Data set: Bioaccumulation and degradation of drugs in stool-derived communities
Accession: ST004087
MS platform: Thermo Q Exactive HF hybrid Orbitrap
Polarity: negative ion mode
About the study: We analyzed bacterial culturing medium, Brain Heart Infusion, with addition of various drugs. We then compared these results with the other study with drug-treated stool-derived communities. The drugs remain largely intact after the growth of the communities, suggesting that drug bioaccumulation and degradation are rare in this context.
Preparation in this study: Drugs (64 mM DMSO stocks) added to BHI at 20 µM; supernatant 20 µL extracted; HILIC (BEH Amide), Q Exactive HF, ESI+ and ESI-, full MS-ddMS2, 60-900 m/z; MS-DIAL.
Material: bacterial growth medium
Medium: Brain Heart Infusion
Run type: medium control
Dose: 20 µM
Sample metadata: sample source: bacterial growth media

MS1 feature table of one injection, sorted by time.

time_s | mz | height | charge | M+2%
164 | 98.024 | 1.3e5 | - | -
164 | 134.894 | 1.3e5 | - | -
165 | 543.279 | 1.3e6 | 1 | -
165 | 308.125 | 8.4e5 | - | -
165 | 317.098 | 4.9e5 | - | -
165 | 371.121 | 4.8e5 | - | -
165 | 374.119 | 4.2e5 | - | -
165 | 241.130 | 4.1e5 | - | -
165 | 476.215 | 3.2e5 | - | -
165 | 160.061 | 3.2e5 | - | -
165 | 478.191 | 3.2e5 | - | -
165 | 541.263 | 2.3e5 | - | -
165 | 625.332 | 2.1e5 | - | -
165 | 410.106 | 2.0e5 | - | -
165 | 352.064 | 1.9e5 | - | -
165 | 213.088 | 1.8e5 | - | -
165 | 566.752 | 1.8e5 | - | -
165 | 264.073 | 1.4e5 | - | -
165 | 460.169 | 1.3e5 | - | -
165 | 530.247 | 1.2e5 | - | -
165 | 413.070 | 9.4e5 | - | -
165 | 357.251 | 4.4e5 | 1 | -
165 | 361.173 | 2.3e5 | - | -
165 | 296.102 | 2.1e5 | - | -
165 | 422.070 | 1.8e5 | - | -
165 | 314.136 | 1.6e5 | - | -
165 | 209.066 | 1.0e6 | - | -
165 | 210.088 | 9.9e5 | - | -
165 | 560.258 | 4.5e5 | 1 | -
165 | 455.102 | 2.2e5 | - | -
165 | 657.322 | 2.2e5 | - | -
165 | 261.099 | 2.1e5 | - | -
165 | 188.056 | 1.7e5 | - | -
165 | 343.126 | 1.6e5 | - | -
165 | 351.141 | 1.5e5 | - | -
165 | 357.105 | 1.2e5 | - | -
166 | 685.320 | 1.1e6 | 2 | -
166 | 746.357 | 7.0e5 | 1 | -
166 | 341.109 | 4.6e5 | - | -
166 | 506.274 | 4.4e5 | - | -
166 | 444.210 | 4.3e5 | - | -
166 | 420.235 | 2.9e5 | - | -
166 | 216.099 | 2.8e5 | - | -
166 | 324.120 | 2.5e5 | - | -
166 | 583.201 | 2.0e5 | - | -
166 | 355.235 | 1.7e5 | - | -
166 | 374.177 | 1.5e5 | - | -
166 | 555.352 | 1.3e5 | - | -
166 | 210.992 | 1.3e6 | - | -
166 | 284.137 | 1.2e6 | - | -
166 | 270.121 | 5.3e5 | - | -
166 | 166.034 | 4.5e5 | - | -
166 | 251.078 | 4.2e5 | - | -
166 | 430.194 | 3.9e5 | - | -
166 | 263.071 | 3.5e5 | - | -
166 | 307.115 | 2.2e5 | - | -
166 | 716.348 | 2.1e5 | - | -
166 | 275.125 | 1.9e5 | - | -
166 | 645.311 | 1.8e5 | - | -
166 | 325.017 | 1.8e5 | - | -
166 | 366.216 | 1.8e5 | - | -
166 | 473.153 | 1.4e5 | - | -
167 | 224.023 | 5.8e5 | - | -
167 | 572.116 | 4.6e5 | - | -
167 | 500.236 | 3.8e5 | 1 | -
167 | 407.168 | 3.6e5 | - | -
167 | 691.236 | 3.3e5 | - | -
167 | 385.257 | 3.0e5 | - | -
167 | 224.077 | 2.5e5 | - | -
167 | 216.110 | 2.4e5 | - | -
167 | 421.246 | 1.7e5 | - | -
167 | 343.162 | 1.6e5 | - | -
167 | 452.179 | 1.6e5 | - | -
167 | 146.938 | 1.5e5 | - | -
167 | 229.083 | 9.7e5 | - | -
167 | 387.189 | 8.1e5 | - | -
167 | 428.215 | 6.2e5 | - | -
167 | 320.173 | 5.9e5 | - | -
167 | 338.184 | 4.8e5 | - | -
167 | 339.087 | 1.8e5 | - | -
168 | 517.215 | 1.1e6 | 1 | -
168 | 504.148 | 9.1e5 | 1 | -
168 | 188.104 | 6.3e5 | - | -
168 | 513.232 | 3.6e5 | - | -
168 | 353.183 | 3.2e5 | - | -
168 | 369.044 | 2.2e5 | - | -
168 | 444.174 | 2.2e5 | - | -
168 | 327.168 | 2.1e5 | - | -
168 | 373.173 | 1.3e6 | - | -
168 | 292.167 | 1.2e6 | - | -
168 | 253.131 | 1.1e6 | - | -
168 | 499.253 | 1.0e6 | 1 | -
168 | 290.136 | 8.1e5 | - | -
168 | 304.151 | 7.3e5 | - | -
168 | 429.199 | 6.5e5 | - | -
168 | 72.008 | 6.1e5 | - | -
168 | 431.178 | 5.4e5 | - | -
168 | 180.981 | 3.9e5 | - | -
168 | 287.136 | 3.6e5 | - | -
168 | 191.764 | 3.2e5 | - | -
168 | 190.279 | 3.2e5 | - | -
168 | 447.210 | 2.9e5 | - | -
168 | 406.183 | 2.6e5 | - | -
168 | 331.178 | 2.1e5 | - | -
168 | 264.109 | 2.1e5 | - | -
168 | 435.236 | 2.0e5 | - | -
168 | 231.060 | 1.9e5 | - | -
168 | 101.071 | 1.7e5 | - | -
168 | 185.006 | 1.7e5 | - | -
168 | 403.149 | 1.4e6 | - | -
168 | 74.024 | 1.3e6 | - | -
168 | 392.114 | 9.1e5 | - | -
168 | 546.735 | 7.2e5 | 2 | -
168 | 604.248 | 4.6e5 | - | -
168 | 549.088 | 4.3e5 | - | -
168 | 445.194 | 3.2e5 | - | -
168 | 295.094 | 3.0e5 | - | -
168 | 180.077 | 2.9e5 | - | -
168 | 303.083 | 2.6e5 | - | -
169 | 586.285 | 6.7e5 | - | -
169 | 238.987 | 4.6e5 | - | -
169 | 502.216 | 4.3e5 | - | -
169 | 297.086 | 4.1e5 | - | -
169 | 399.054 | 2.8e5 | - | -
169 | 529.263 | 2.8e5 | - | -
169 | 365.157 | 2.4e5 | - | -
169 | 474.221 | 2.4e5 | - | -
169 | 262.057 | 2.3e5 | - | -
169 | 330.094 | 1.5e5 | - | -
169 | 288.120 | 1.4e6 | 1 | -
169 | 87.008 | 1.4e6 | - | -
169 | 245.971 | 1.2e6 | - | -
169 | 147.042 | 1.0e6 | - | -
169 | 100.933 | 7.9e5 | - | -
169 | 315.081 | 6.9e5 | - | -
169 | 195.991 | 6.8e5 | - | -
169 | 629.309 | 6.4e5 | 1 | -
169 | 383.114 | 5.7e5 | - | -
169 | 191.002 | 5.4e5 | - | -
169 | 293.099 | 5.3e5 | - | -
169 | 279.018 | 5.2e5 | - | -
169 | 95.024 | 4.5e5 | - | -
169 | 393.994 | 3.5e5 | - | -
169 | 573.254 | 3.4e5 | - | -
169 | 419.131 | 3.4e5 | - | -
169 | 201.981 | 3.2e5 | - | -
169 | 658.306 | 2.8e5 | - | -
169 | 345.050 | 2.7e5 | - | -
169 | 261.073 | 2.2e5 | - | -
169 | 335.146 | 2.2e5 | - | -
169 | 148.061 | 2.2e5 | - | -
169 | 446.168 | 2.0e5 | - | -
169 | 88.987 | 1.7e5 | - | -
169 | 92.006 | 1.5e5 | - | -
170 | 138.984 | 1.4e6 | - | -
170 | 417.163 | 1.0e6 | 1 | -
170 | 183.970 | 7.2e5 | - | -
170 | 374.169 | 6.3e5 | - | -
170 | 220.082 | 6.1e5 | - | -
170 | 389.168 | 5.8e5 | - | -
170 | 246.109 | 5.4e5 | - | -
170 | 146.543 | 5.1e5 | - | -
170 | 676.307 | 5.0e5 | - | -
170 | 145.550 | 4.9e5 | - | -
170 | 182.996 | 3.1e5 | - | -
170 | 94.994 | 2.6e5 | - | -
170 | 286.974 | 2.4e5 | - | -
170 | 132.042 | 2.4e5 | - | -
170 | 391.184 | 2.4e5 | - | -
170 | 239.077 | 1.4e6 | - | -
170 | 191.071 | 1.4e6 | - | -
170 | 174.088 | 1.2e6 | - | -
170 | 602.196 | 5.5e5 | - | -
170 | 361.102 | 4.9e5 | - | -
170 | 345.142 | 4.6e5 | - | -
170 | 289.067 | 4.2e5 | - | -
170 | 329.220 | 4.0e5 | - | -
170 | 357.226 | 3.9e5 | - | -
170 | 387.237 | 2.9e5 | - | -
170 | 192.028 | 2.0e5 | - | -
170 | 299.136 | 1.9e5 | - | -
170 | 415.184 | 1.6e5 | - | -
170 | 118.472 | 1.4e5 | - | -
170 | 104.946 | 1.3e5 | - | -
170 | 549.279 | 1.2e5 | - | -
170 | 393.153 | 9.3e5 | - | -
170 | 456.211 | 6.4e5 | - | -
170 | 193.035 | 5.6e5 | - | -
170 | 202.083 | 5.6e5 | - | -
170 | 343.210 | 5.6e5 | - | -
170 | 274.105 | 5.4e5 | - | -
170 | 324.168 | 3.7e5 | - | -
170 | 337.126 | 3.6e5 | - | -
170 | 416.179 | 2.4e5 | - | -
170 | 160.061 | 2.4e5 | - | -
171 | 318.131 | 1.2e6 | - | -
171 | 116.071 | 1.0e6 | - | -
171 | 308.099 | 5.5e5 | - | -
171 | 180.059 | 1.9e5 | - | -
171 | 523.325 | 1.1e6 | 1 | -
171 | 171.006 | 6.9e5 | - | -
171 | 276.120 | 5.6e5 | - | -
171 | 293.049 | 4.0e5 | - | -
171 | 235.076 | 3.5e5 | - | -
171 | 343.235 | 2.2e5 | - | -
171 | 215.032 | 2.0e5 | - | -
171 | 423.152 | 1.6e5 | - | -
172 | 210.991 | 1.1e6 | - | -
172 | 545.184 | 1.1e6 | 1 | -
172 | 315.204 | 9.4e5 | 1 | -
172 | 115.920 | 7.8e5 | - | -
172 | 415.231 | 5.5e5 | - | -
172 | 559.200 | 5.2e5 | - | -
172 | 511.097 | 5.0e5 | - | -
172 | 473.163 | 4.6e5 | - | -
172 | 431.105 | 4.4e5 | - | -
172 | 385.173 | 4.0e5 | - | -
172 | 701.274 | 3.9e5 | - | -
172 | 513.123 | 3.7e5 | - | -
172 | 537.168 | 2.4e5 | - | -
172 | 499.180 | 2.2e5 | - | -
172 | 401.215 | 1.9e5 | - | -
172 | 192.073 | 1.5e5 | - | -
172 | 218.030 | 1.3e5 | - | -
172 | 341.109 | 1.2e6 | 1 | -
172 | 377.086 | 1.1e6 | - | -
172 | 589.210 | 1.0e6 | - | -
172 | 558.216 | 8.1e5 | - | -
172 | 547.227 | 8.0e5 | 2 | -
172 | 729.232 | 7.4e5 | - | -
172 | 598.285 | 5.9e5 | - | -
172 | 373.192 | 5.2e5 | - | -
172 | 459.045 | 5.2e5 | - | -
172 | 96.778 | 4.9e5 | - | -
172 | 250.093 | 4.4e5 | - | -
172 | 414.200 | 4.1e5 | - | -
172 | 96.780 | 3.9e5 | - | -
172 | 173.926 | 3.4e5 | - | -
172 | 533.137 | 3.3e5 | - | -
172 | 379.082 | 3.1e5 | - | -
172 | 601.212 | 2.9e5 | - | -
172 | 122.072 | 2.9e5 | - | -
172 | 401.168 | 2.7e5 | - | -
172 | 311.038 | 2.3e5 | - | -
172 | 166.062 | 2.3e5 | - | -
172 | 166.965 | 2.1e5 | - | -
172 | 504.232 | 1.9e5 | - | -
172 | 532.189 | 1.7e5 | - | -
172 | 475.131 | 1.5e5 | - | -
172 | 618.236 | 1.3e5 | - | -
173 | 403.184 | 1.3e6 | 1 | -
173 | 354.179 | 7.6e5 | - | -
173 | 228.064 | 7.1e5 | - | -
173 | 722.302 | 6.1e5 | - | -
173 | 419.179 | 4.4e5 | - | -
173 | 167.997 | 3.5e5 | - | -
173 | 168.043 | 2.7e5 | - | -
173 | 373.221 | 2.1e5 | - | -
173 | 358.173 | 2.0e5 | - | -
173 | 382.174 | 1.9e5 | - | -
173 | 304.145 | 1.9e5 | - | -
173 | 416.252 | 1.9e5 | - | -
173 | 412.257 | 1.7e5 | - | -
173 | 557.258 | 1.7e5 | - | -
173 | 446.190 | 1.6e5 | - | -
173 | 129.936 | 1.3e5 | - | -
173 | 547.200 | 8.7e5 | - | -
173 | 433.194 | 8.5e5 | 1 | -
173 | 323.029 | 8.1e5 | - | -
173 | 304.115 | 5.5e5 | - | -
173 | 460.205 | 4.3e5 | - | -
173 | 276.139 | 3.0e5 | - | -
173 | 587.268 | 2.6e5 | - | -
173 | 396.189 | 2.4e5 | - | -
173 | 487.216 | 2.0e5 | - | -
173 | 422.178 | 1.7e5 | - | -
173 | 400.232 | 1.2e5 | - | -
173 | 253.131 | 8.9e5 | - | -
173 | 345.214 | 8.4e5 | - | -
173 | 246.109 | 8.2e5 | - | -
173 | 178.072 | 6.2e5 | - | -
173 | 473.091 | 4.8e5 | - | -
173 | 78.958 | 4.7e5 | - | -
173 | 544.226 | 4.7e5 | - | -
173 | 329.147 | 4.5e5 | - | -
173 | 343.162 | 2.8e5 | - | -
173 | 348.141 | 2.3e5 | - | -
173 | 447.174 | 2.2e5 | - | -
173 | 375.152 | 2.1e5 | - | -
173 | 420.236 | 1.9e5 | - | -
173 | 191.976 | 1.8e5 | - | -
173 | 453.211 | 1.8e5 | - | -
173 | 273.121 | 1.4e5 | - | -
173 | 319.077 | 1.3e5 | - | -
174 | 115.003 | 9.6e5 | - | -
174 | 161.056 | 9.2e5 | - | -
174 | 114.019 | 6.6e5 | - | -
174 | 677.339 | 4.7e5 | - | -
174 | 190.280 | 3.1e5 | - | -
174 | 329.194 | 2.7e5 | - | -
174 | 71.013 | 1.8e5 | - | -
174 | 185.056 | 5.6e5 | - | -
174 | 371.157 | 4.1e5 | - | -
174 | 133.027 | 3.8e5 | - | -
174 | 415.124 | 3.4e5 | - | -
174 | 236.023 | 3.0e5 | - | -
174 | 373.065 | 2.9e5 | - | -
174 | 543.242 | 2.6e5 | - | -
174 | 336.168 | 2.6e5 | - | -
174 | 303.060 | 2.5e5 | - | -
174 | 198.991 | 2.3e5 | - | -
174 | 443.191 | 2.0e5 | - | -
174 | 113.024 | 1.7e5 | - | -
174 | 386.241 | 1.3e5 | - | -
175 | 483.294 | 1.0e6 | 1 | -
175 | 257.126 | 5.0e5 | - | -
175 | 308.162 | 4.7e5 | - | -
175 | 559.237 | 3.2e5 | - | -
175 | 420.022 | 3.2e5 | - | -
175 | 355.103 | 2.6e5 | - | -
175 | 469.134 | 2.2e5 | - | -
175 | 310.152 | 1.8e5 | - | -
175 | 322.045 | 1.3e6 | - | -
175 | 342.144 | 8.5e5 | - | -
175 | 303.131 | 8.2e5 | - | -
175 | 202.083 | 6.3e5 | - | -
175 | 443.632 | 4.8e5 | - | -
175 | 257.114 | 4.6e5 | - | -
175 | 158.925 | 4.3e5 | - | -
175 | 294.928 | 4.1e5 | - | -
175 | 264.147 | 3.9e5 | - | -
175 | 376.137 | 3.2e5 | - | -
175 | 178.940 | 3.1e5 | - | -
175 | 197.895 | 2.8e5 | - | -
175 | 543.690 | 2.7e5 | - | -
175 | 331.055 | 2.6e5 | - | -
175 | 112.936 | 2.5e5 | - | -
175 | 262.105 | 2.2e5 | - | -
175 | 98.024 | 2.2e5 | - | -
175 | 332.110 | 1.6e5 | - | -
175 | 204.015 | 1.6e5 | - | -
175 | 301.188 | 4.2e5 | - | -
175 | 318.131 | 4.2e5 | - | -
175 | 210.962 | 3.4e5 | - | -
175 | 164.957 | 3.1e5 | - | -
175 | 272.089 | 2.7e5 | - | -
175 | 216.928 | 2.5e5 | - | -
175 | 238.003 | 2.3e5 | - | -
175 | 277.033 | 2.3e5 | - | -
175 | 270.157 | 2.3e5 | - | -
175 | 372.081 | 2.2e5 | - | -
175 | 358.066 | 2.2e5 | - | -
175 | 251.115 | 2.0e5 | - | -
175 | 644.308 | 1.7e5 | - | -
175 | 314.906 | 1.7e5 | - | -
176 | 460.029 | 4.7e5 | - | -
176 | 364.066 | 2.3e5 | - | -
176 | 406.076 | 2.2e5 | - | -
176 | 274.105 | 1.1e6 | - | -
176 | 89.024 | 9.9e5 | - | -
176 | 369.058 | 9.7e5 | - | -
176 | 300.049 | 4.2e5 | - | -
176 | 433.158 | 4.1e5 | - | -
176 | 404.131 | 3.3e5 | - | -
176 | 383.059 | 2.9e5 | - | -
176 | 641.148 | 2.8e5 | - | -
176 | 297.083 | 2.7e5 | - | -
176 | 330.071 | 2.6e5 | - | -
177 | 268.055 | 6.5e5 | - | -
177 | 195.051 | 5.9e5 | - | -
177 | 673.270 | 5.8e5 | 1 | -
177 | 444.247 | 5.3e5 | - | -
177 | 328.174 | 5.2e5 | - | -
177 | 362.121 | 4.2e5 | - | -
177 | 236.077 | 3.8e5 | - | -
177 | 379.136 | 3.1e5 | - | -
177 | 673.317 | 2.4e5 | - | -
177 | 432.103 | 1.9e5 | - | -
177 | 294.029 | 1.4e5 | - | -
177 | 445.193 | 1.4e6 | - | -
177 | 309.132 | 1.4e6 | - | -
177 | 174.101 | 1.4e6 | - | -
177 | 246.073 | 1.3e6 | - | -
177 | 469.278 | 1.3e6 | 1 | -
177 | 393.222 | 1.2e6 | - | -
177 | 308.099 | 1.2e6 | 1 | -
177 | 188.067 | 1.1e6 | - | -
177 | 259.105 | 1.0e6 | - | -
177 | 619.305 | 9.4e5 | - | -
177 | 156.077 | 8.3e5 | - | -
177 | 266.088 | 8.1e5 | - | -
177 | 180.148 | 7.7e5 | - | -
177 | 567.334 | 6.4e5 | - | -
177 | 155.059 | 5.8e5 | - | -
177 | 132.085 | 4.1e5 | - | -
177 | 93.045 | 4.0e5 | - | -
177 | 505.179 | 3.9e5 | - | -
177 | 280.104 | 3.5e5 | - | -
177 | 420.174 | 3.3e5 | - | -
177 | 293.099 | 3.1e5 | - | -
